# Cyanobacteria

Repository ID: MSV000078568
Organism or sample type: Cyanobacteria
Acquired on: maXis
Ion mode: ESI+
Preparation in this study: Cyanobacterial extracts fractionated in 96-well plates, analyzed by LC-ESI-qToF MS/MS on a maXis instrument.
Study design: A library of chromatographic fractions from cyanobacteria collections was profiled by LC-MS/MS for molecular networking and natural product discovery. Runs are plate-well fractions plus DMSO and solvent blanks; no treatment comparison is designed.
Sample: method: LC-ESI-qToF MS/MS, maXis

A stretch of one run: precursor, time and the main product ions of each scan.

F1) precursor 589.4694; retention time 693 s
149.057 53
173.077 26
219.128 24
226.948 50
234.157 26
252.877 43
261.184 100
277.187 46
278.180 25
280.195 26
292.201 43
302.221 29
322.199 24
332.232 31
388.853 25
389.275 28
456.839 24
459.344 24
494.569 37
587.417 43
587.462 56
587.557 43

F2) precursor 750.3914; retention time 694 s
158.989 6
226.950 24
242.964 6
259.204 6
338.212 6
362.926 9
430.922 6
475.788 7
494.577 8
495.561 8
503.202 6
566.869 6
631.358 7
685.440 6
693.359 10
694.365 9
699.225 6
709.383 100
710.387 42
711.382 50
712.380 24
746.850 7

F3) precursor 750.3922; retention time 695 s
158.968 4
197.084 4
226.950 20
278.149 4
346.175 5
430.921 5
447.902 6
495.571 4
497.441 4
653.323 5
693.351 7
694.352 8
695.356 4
709.381 100
710.387 46
711.382 32
712.381 32
713.389 6
746.843 7
747.845 7
748.863 9
750.400 6

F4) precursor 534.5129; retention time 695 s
123.949 39
158.962 61
162.941 49
184.884 37
226.949 93
264.266 97
282.314 37
298.914 52
352.363 54
380.252 39
398.362 100
400.407 48
419.316 44
438.474 39
444.803 37
451.798 36
503.291 46
531.496 39
531.551 39
532.358 67
532.542 57
532.856 41

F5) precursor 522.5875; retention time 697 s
111.083 30
153.054 29
158.999 28
165.122 30
216.982 28
227.007 56
269.023 27
320.946 54
352.991 28
388.940 78
389.238 27
409.444 30
455.443 38
483.120 27
483.461 30
489.438 34
518.910 31
519.432 34
519.566 28
520.700 100
520.763 31
520.926 36

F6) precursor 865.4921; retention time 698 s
121.013 27
158.999 47
216.970 22
227.007 41
301.284 26
321.942 22
363.011 59
393.408 32
426.980 30
431.023 39
435.118 26
438.654 28
443.399 24
446.460 24
489.093 27
489.212 26
567.026 36
572.983 24
583.394 100
590.947 24
609.407 35
703.043 24

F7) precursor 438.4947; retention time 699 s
135.091 71
154.200 100
301.249 64
315.991 70
371.253 70
373.265 64
406.309 95
436.282 84

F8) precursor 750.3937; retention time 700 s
158.963 1
226.950 1
494.562 2
495.572 1
521.232 1
653.310 2
654.354 1
693.348 4
694.344 2
695.349 3
709.381 100
709.494 2
710.383 57
711.380 56
712.381 21
712.508 1
713.383 5
714.405 1
746.851 3
747.847 2
748.622 1
750.402 4

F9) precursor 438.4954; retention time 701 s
183.954 5
186.217 4
193.806 4
220.198 3
232.025 3
242.288 5
242.925 4
253.873 4
300.989 4
301.189 3
324.322 4
371.160 5
372.163 8
398.127 4
436.453 7
438.502 100

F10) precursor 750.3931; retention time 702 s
226.951 1
653.319 1
654.316 1
693.344 3
694.349 2
695.348 2
709.379 100
710.381 37
711.379 47
712.381 17
713.383 4
746.847 1
747.851 1

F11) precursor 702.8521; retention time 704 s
147.152 8
159.003 59
227.008 100
279.262 8
289.169 9
307.224 8
363.020 22
369.298 8
377.383 9
401.320 7
431.020 88
432.018 14
494.690 9
499.025 56
542.852 9
567.033 29
568.984 9
570.533 8
620.563 8
699.664 10
699.915 11
700.753 10

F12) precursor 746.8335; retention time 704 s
227.009 2
494.691 1
653.487 2
693.521 7
694.527 1
709.560 100
710.563 35
711.559 11

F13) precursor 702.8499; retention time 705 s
124.149 5
159.044 42
182.188 5
227.066 73
289.244 6
345.337 5
363.109 53
431.132 100
432.138 6
433.146 5
435.113 4
499.156 29
567.174 21
568.182 5
590.170 5
619.802 7
620.798 6
698.567 5
699.349 10
699.827 6
699.940 5
700.904 10

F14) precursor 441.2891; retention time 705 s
167.085 16
307.049 19
311.318 14
371.347 11
391.083 14
438.405 12
438.724 82
438.858 20
439.676 10
439.729 100

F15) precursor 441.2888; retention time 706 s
159.053 6
227.068 10
235.009 5
315.310 4
371.350 7
372.343 5
407.235 8
422.260 4
438.655 4
438.725 100
438.971 5
439.469 4
439.676 4
439.729 66

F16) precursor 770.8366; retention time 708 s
159.043 25
161.209 9
198.074 9
227.067 100
233.161 9
244.834 9
295.085 9
344.803 12
345.342 10
361.137 16
363.111 70
417.222 12
431.133 69
473.317 30
499.155 80
501.160 11
567.180 78
568.166 11
635.201 40
636.206 11
703.217 19
767.988 11

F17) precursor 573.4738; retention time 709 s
201.047 43
227.067 55
267.230 48
267.315 42
301.364 48
337.164 46
351.023 40
421.088 59
437.367 45
448.132 53
465.064 40
480.513 51
506.100 44
540.638 42
565.649 56
570.613 49
570.676 64
570.739 40
570.852 53
571.678 100
571.766 69
571.848 42

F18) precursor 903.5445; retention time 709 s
159.045 22
227.067 100
228.070 22
228.091 11
260.272 12
295.083 19
363.111 54
431.132 35
432.501 12
470.991 11
499.158 19
567.180 21
575.571 10
608.576 10
635.206 14
771.248 26
839.284 19
839.918 44
840.925 38
855.709 12
901.662 12
902.011 16

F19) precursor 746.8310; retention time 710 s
201.057 1
227.067 1
333.234 1
494.810 2
653.647 2
693.698 6
694.709 1
695.700 1
709.742 100
710.748 30
711.742 12

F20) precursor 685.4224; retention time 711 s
159.045 27
227.066 100
230.255 28
235.278 28
236.269 80
312.085 35
390.462 27
431.141 28
448.136 30
480.365 28
494.823 27
508.216 28
518.691 31
585.123 35
595.712 28
614.796 28
618.774 35
619.685 29
635.213 32
638.017 30
683.262 30
683.759 27

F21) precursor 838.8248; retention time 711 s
159.043 12
183.120 13
227.066 85
228.071 10
293.279 11
295.090 27
345.410 13
363.110 100
365.124 17
431.130 27
433.143 12
499.146 18
522.075 10
533.679 12
567.180 13
583.548 13
617.821 13
620.806 10
635.201 21
703.221 52
720.228 13
771.252 21

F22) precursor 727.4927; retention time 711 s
159.045 6
227.067 11
228.079 6
243.046 5
285.070 5
287.303 6
329.368 6
363.115 8
387.075 7
437.417 8
503.131 6
511.662 6
526.099 7
567.186 7
597.745 6
635.204 8
670.901 6
685.784 100
685.923 6
686.784 72
687.788 12
724.013 6

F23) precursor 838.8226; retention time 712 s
159.043 26
201.062 8
227.066 100
228.069 9
289.049 10
295.092 23
363.111 29
425.462 8
431.133 37
499.156 11
567.177 61
568.170 11
583.548 21
584.550 10
598.148 8
635.199 36
703.223 54
705.219 8
707.905 9
760.687 7
771.246 29
807.544 7

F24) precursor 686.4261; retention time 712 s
108.018 7
130.151 9
144.175 10
147.074 8
159.045 16
227.066 8
229.069 8
232.043 7
236.270 31
237.275 12
337.123 7
431.124 9
448.130 8
509.788 8
522.875 7
529.689 9
586.785 11
621.763 7
623.701 10
675.860 7
684.768 8
684.925 100

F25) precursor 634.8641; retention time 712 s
159.045 58
193.215 10
227.067 83
227.105 8
228.072 14
228.114 7
235.260 11
295.084 13
357.385 8
363.110 100
365.131 8
394.406 8
431.133 40
432.141 11
433.152 8
457.482 15
499.154 19
535.515 10
567.184 11
569.672 8
570.672 11
632.766 9

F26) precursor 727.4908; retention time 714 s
159.044 9
227.069 30
233.068 7
321.019 6
353.072 6
363.135 6
431.122 7
453.392 6
464.365 6
489.053 6
489.577 6
545.342 7
563.166 6
574.787 7
599.714 7
645.892 7
685.779 100
686.783 35
687.777 10
703.243 6
724.750 8
725.910 14

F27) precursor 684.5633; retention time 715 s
144.160 13
160.038 15
219.274 17
221.187 13
227.054 22
236.254 75
237.255 25
278.053 14
295.070 13
411.044 13
428.526 20
430.276 15
446.547 100
448.104 13
448.543 21
516.629 23
599.772 13
644.116 14
680.888 13
680.972 13
681.735 13
681.842 14

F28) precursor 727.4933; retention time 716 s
217.020 6
227.051 28
263.244 6
263.280 8
288.037 6
289.715 7
320.986 7
323.109 7
331.337 6
409.076 6
431.127 7
519.933 7
571.118 7
585.731 6
591.745 9
599.699 8
615.836 7
685.740 100
686.736 37
687.750 13
689.848 7
708.291 7

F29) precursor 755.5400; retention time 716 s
150.191 6
159.041 8
227.054 14
244.050 7
299.233 7
326.359 6
389.388 6
431.117 10
447.489 7
497.529 11
574.759 6
685.723 12
695.647 20
710.699 26
711.697 100
712.698 88
713.458 6
713.699 33
752.738 17
753.299 8
753.886 67
754.013 9

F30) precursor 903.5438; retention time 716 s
91.022 9
227.052 100
228.068 11
245.074 9
347.359 10
363.089 22
379.438 9
403.422 9
431.110 9
450.417 9
541.459 9
565.494 9
567.153 11
577.501 17
583.516 10
635.153 22
663.570 16
703.173 16
771.197 22
839.863 31
840.871 12
901.958 14

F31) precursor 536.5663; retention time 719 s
155.028 45
199.014 48
214.214 40
226.959 81
228.952 37
282.323 40
285.294 41
295.154 100
296.294 37
320.872 42
334.807 44
351.255 38
369.044 38
438.469 39
441.294 59
453.770 41
502.888 40
509.906 38
533.460 45
534.328 42
534.399 42
534.578 57

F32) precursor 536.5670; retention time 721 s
135.119 34
158.967 38
226.953 100
268.952 47
284.294 87
285.291 50
285.332 32
313.316 33
336.926 54
441.310 33
450.521 33
472.796 36
472.904 36
498.609 41
500.900 35
505.297 34
515.455 31
520.501 44
533.324 72
533.830 61
533.877 32
533.983 42

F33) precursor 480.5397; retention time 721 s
256.305 35
278.139 33
354.823 37
372.183 40
431.785 29
438.962 36
439.383 29
440.281 37
441.296 100
442.302 56
478.235 33
478.527 29

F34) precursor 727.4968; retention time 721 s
226.949 27
242.926 12
252.877 19
255.150 12
258.160 10
261.062 11
263.166 12
269.170 10
320.869 10
347.212 9
408.440 14
491.311 9
525.814 9
645.508 27
645.569 10
685.435 100
686.441 53
687.374 12
687.453 17
703.440 11
709.551 9
724.629 16

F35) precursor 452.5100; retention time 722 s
189.033 77
227.010 98
261.086 77
263.084 96
300.299 74
350.349 94
352.891 91
370.915 94
416.496 79
449.398 100

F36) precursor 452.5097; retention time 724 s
90.999 83
159.005 96
167.077 73
181.029 100
184.007 81
189.032 83
227.015 83
362.245 77
371.246 90
413.372 75
414.378 77

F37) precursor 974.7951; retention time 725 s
226.951 100
293.113 8
362.927 20
387.156 7
430.911 23
441.303 9
467.538 7
494.564 21
495.580 15
498.905 12
566.897 10
634.867 15
673.523 9
702.862 36
703.861 9
770.856 23
838.837 27
839.495 9
839.837 8
906.829 18
972.667 7
972.727 11

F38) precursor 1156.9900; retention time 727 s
226.951 5
294.932 3
350.881 3
362.929 3
427.164 3
430.914 6
494.563 100
494.652 5
495.567 46
496.414 3
496.565 8
593.118 3
604.931 3
610.804 3
645.502 3
702.853 3
803.596 3
872.830 4
974.836 3
991.756 3
1107.042 3
1139.730 3

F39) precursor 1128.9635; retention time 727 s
226.954 7
263.127 3
352.906 4
358.276 3
362.921 3
430.911 8
466.467 4
466.534 100
467.537 37
468.539 10
471.848 3
488.996 3
566.891 4
574.106 3
583.891 3
616.386 3
732.083 4
788.887 3
854.690 3
960.904 3
982.832 3
1128.980 11

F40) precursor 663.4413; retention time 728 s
158.966 6
226.952 11
276.163 6
320.861 9
327.078 8
362.923 9
383.132 13
384.141 7
430.911 13
439.131 6
439.202 32
440.202 24
456.836 10
495.265 100
496.266 36
497.284 9
551.326 11
607.390 22
608.391 12
661.462 10
661.525 6
663.451 81

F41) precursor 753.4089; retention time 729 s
221.221 3
226.948 6
430.905 3
441.307 3
551.330 4
670.517 3
685.435 100
686.435 37
687.439 15
693.342 4
694.368 4
695.349 3
709.376 14
710.383 10
711.377 11
712.369 3
749.493 3
749.529 3
750.509 4
750.599 3
751.554 4
753.416 9

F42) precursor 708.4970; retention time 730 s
236.149 39
364.253 14
439.201 19
446.349 49
447.355 20
495.266 95
496.267 23
500.395 20
501.397 18
551.327 30
551.378 20
552.335 28
553.343 14
607.388 23
608.395 15
619.484 34
620.505 18
632.506 22
663.450 36
664.454 36
706.473 17
706.560 100

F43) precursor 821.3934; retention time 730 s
156.138 4
157.080 5
160.107 5
162.108 5
162.129 7
163.123 5
164.124 7
226.951 7
230.989 5
262.246 4
282.316 4
298.917 4
363.930 4
406.936 4
420.241 4
685.434 100
686.437 57
687.440 17
688.432 4
703.435 5
753.586 4
765.335 4

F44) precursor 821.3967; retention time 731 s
139.127 4
150.974 4
155.130 4
158.184 3
159.092 4
161.107 8
243.943 4
265.960 4
329.089 4
582.867 3
683.840 4
685.437 100
686.436 48
687.438 12
687.528 4
688.443 6
688.793 4
689.190 4
751.288 3
753.570 5
817.514 3
818.687 4

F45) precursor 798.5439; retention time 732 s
121.093 7
134.118 8
135.093 8
136.111 100
137.109 27
138.102 14
158.966 10
226.954 32
245.149 7
362.925 11
430.735 7
430.902 9
445.322 9
566.924 8
660.787 9
662.584 7
663.456 11
685.431 16
686.436 23
727.454 8
745.815 8
796.729 10

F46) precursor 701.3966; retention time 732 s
90.998 6
128.952 7
158.962 19
226.949 92
294.933 13
362.925 21
363.937 7
393.339 6
404.950 7
430.913 100
431.917 7
498.899 29
566.892 24
611.463 7
619.499 8
619.913 8
634.872 7
663.459 7
685.440 8
686.380 7
687.308 6
698.490 7

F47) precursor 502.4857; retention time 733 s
158.962 76
184.883 48
200.947 42
226.949 100
227.949 32
228.946 41
294.941 36
362.926 30
363.929 77
388.857 69
499.175 40
500.523 51

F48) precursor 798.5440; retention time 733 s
72.026 6
114.096 8
132.100 6
136.111 100
137.110 18
158.963 18
226.950 21
252.875 6
430.915 14
431.912 7
467.293 7
498.914 7
545.346 6
592.801 7
634.873 8
658.531 6
663.461 7
685.431 56
686.430 10
726.451 8
770.848 6
796.445 8

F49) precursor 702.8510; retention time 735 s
157.124 7
159.002 38
227.004 60
295.011 14
363.017 27
405.228 6
430.920 6
431.017 100
432.016 19
495.383 6
499.021 11
562.635 7
567.017 21
575.551 6
617.636 6
619.641 17
620.654 13
633.672 8
635.147 7
648.075 6
686.691 5
701.296 5

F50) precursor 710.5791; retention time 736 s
227.007 28
236.208 46
263.222 23
285.308 26
301.289 21
363.013 26
369.396 19
446.451 100
472.460 30
473.484 25
495.379 56
500.506 61
501.515 21
502.520 32
551.457 37
607.528 25
619.423 20
620.640 40
632.671 31
703.026 19
707.734 38
708.684 75

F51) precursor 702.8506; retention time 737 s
159.002 28
227.006 58
228.006 6
229.011 6
296.012 7
363.013 43
363.052 4
364.014 5
391.372 5
431.017 100
432.020 19
433.018 6
499.024 22
500.016 4
501.933 5
567.029 34
568.017 7
619.640 19
632.695 8
635.021 6
700.719 6
700.775 5

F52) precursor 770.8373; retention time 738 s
109.076 6
158.964 7
159.006 7
226.952 100
294.936 13
362.924 49
430.913 72
431.914 24
432.914 7
496.924 14
498.902 79
499.905 8
500.897 6
566.886 45
619.491 8
634.872 32
635.876 6
702.856 21
707.562 6
767.640 7
767.676 7
768.510 8

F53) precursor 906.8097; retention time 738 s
130.072 9
146.120 10
158.965 16
226.951 100
249.153 11
362.926 26
419.014 9
430.913 19
466.533 10
498.899 22
503.977 9
521.472 9
566.879 17
583.254 10
609.224 9
634.871 36
702.865 36
706.551 10
770.858 35
838.846 19
840.646 9
903.566 12

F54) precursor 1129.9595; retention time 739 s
151.035 6
151.113 6
216.924 4
226.951 15
256.955 4
294.917 4
362.934 7
379.917 4
430.908 6
466.533 100
467.441 4
467.540 44
468.539 12
469.548 7
498.895 4
507.563 6
566.877 8
615.497 5
634.858 5
775.384 4
1014.780 4
1088.774 5

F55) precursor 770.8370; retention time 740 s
108.107 6
159.002 23
227.006 100
277.247 6
286.929 8
363.014 38
379.149 7
431.017 52
432.019 6
499.021 51
500.027 8
567.028 27
619.647 7
635.029 26
636.041 7
703.031 15
703.125 6
707.274 6
707.661 7
767.694 7
767.771 6
769.244 8

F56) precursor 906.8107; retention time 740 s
159.000 16
227.005 100
245.173 7
249.218 6
295.006 14
363.013 16
428.488 7
431.022 20
433.035 11
494.703 7
499.032 17
529.884 6
536.853 6
594.422 7
635.029 29
703.029 28
705.053 7
706.729 11
771.036 26
839.036 6
839.687 11
903.860 6

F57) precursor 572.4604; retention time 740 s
93.001 36
159.002 26
227.009 100
233.169 32
295.014 49
301.242 29
302.283 37
353.994 26
363.002 26
369.103 29
371.252 29
405.014 26
413.657 27
467.937 29
488.588 35
526.640 32
530.507 41
540.484 38
569.523 33
569.990 35
570.513 42
570.646 38

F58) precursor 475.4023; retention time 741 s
123.099 51
201.050 44
227.060 78
243.040 46
244.059 57
271.105 79
271.126 47
272.021 52
273.080 52
276.121 39
277.241 38
407.165 37
409.347 38
415.442 47
472.573 41
472.709 100
473.054 40
473.515 52
473.576 40
473.662 34
473.716 74

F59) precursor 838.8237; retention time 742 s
159.040 21
175.206 6
216.201 6
227.059 100
280.308 5
295.077 13
363.099 47
431.120 22
432.124 8
486.219 6
499.141 20
500.144 6
567.158 56
568.163 15
569.666 6
619.813 6
635.176 30
703.200 45
704.208 8
750.856 6
771.216 9
835.022 6

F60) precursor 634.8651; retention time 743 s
91.019 9
118.122 10
135.114 11
159.041 52
227.060 100
295.080 15
347.411 11
353.430 10
363.015 8
363.100 67
393.390 8
431.120 87
432.121 8
499.138 22
522.200 9
567.155 21
569.650 9
593.703 12
617.775 11
631.709 10
631.753 8
632.852 11
